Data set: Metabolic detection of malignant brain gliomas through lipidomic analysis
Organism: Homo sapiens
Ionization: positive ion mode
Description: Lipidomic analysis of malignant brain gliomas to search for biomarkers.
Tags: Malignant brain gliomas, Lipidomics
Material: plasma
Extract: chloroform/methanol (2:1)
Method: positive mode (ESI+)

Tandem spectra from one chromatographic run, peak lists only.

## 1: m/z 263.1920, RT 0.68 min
strong (>30%): 263.1920 164.9304 131.1384 129.1319
medium (5-30%): 245.1814 142.9483 130.1417 127.1252
weak (<5%): 82.9457 80.9486

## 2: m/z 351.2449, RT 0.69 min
strong (>30%): 291.0447 283.0706 186.9124 164.9303 96.9225 82.9457 80.9486
medium (5-30%): 293.0410 244.8705 98.9196

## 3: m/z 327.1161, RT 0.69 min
strong (>30%): 82.9456 80.9486
medium (5-30%): 258.8183 208.8914 164.9306 140.9039 90.9773 60.0565 59.0613
weak (<5%): 200.8596

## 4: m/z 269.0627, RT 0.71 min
strong (>30%): 82.9457 80.9486
medium (5-30%): 208.8730 160.0428 115.0217
weak (<5%): 252.0364 164.9304 143.0163 92.0171 87.0269

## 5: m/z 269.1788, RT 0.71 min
strong (>30%): 82.9457 80.9486
medium (5-30%): 269.1795 208.8731 115.0217
weak (<5%): 164.9299 160.0427 143.0166 92.0172 87.0271

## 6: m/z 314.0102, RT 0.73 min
strong (>30%): 314.0108 296.0005 182.0252 136.9648 82.9457 80.9487
medium (5-30%): 296.9841 204.9911 135.9808 62.9826

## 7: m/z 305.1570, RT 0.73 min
strong (>30%): 305.1575
medium (5-30%): 80.9486
weak (<5%): 142.9483 138.9066

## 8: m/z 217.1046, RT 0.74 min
strong (>30%): 217.1049 59.0613
medium (5-30%): 80.9486
weak (<5%): 188.1072 90.9775

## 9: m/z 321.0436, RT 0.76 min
strong (>30%): 321.0437
weak (<5%): 303.1432 263.1473 186.0742 164.9305 135.0033 82.9457 80.9486

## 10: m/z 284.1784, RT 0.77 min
strong (>30%): 284.1787 115.0217 80.9486
medium (5-30%): 243.1106 160.0430 90.9773 87.0270
weak (<5%): 164.9305 143.0165 96.9224

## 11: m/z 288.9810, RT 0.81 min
strong (>30%): 147.0531
medium (5-30%): 288.9812 162.0766 80.9486
weak (<5%): 206.8758 148.0569

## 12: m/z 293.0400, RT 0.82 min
strong (>30%): 293.0410 82.9457
medium (5-30%): 210.8696 80.9486
weak (<5%): 233.1265 186.9118 164.9302 98.9195 96.9222 86.0971
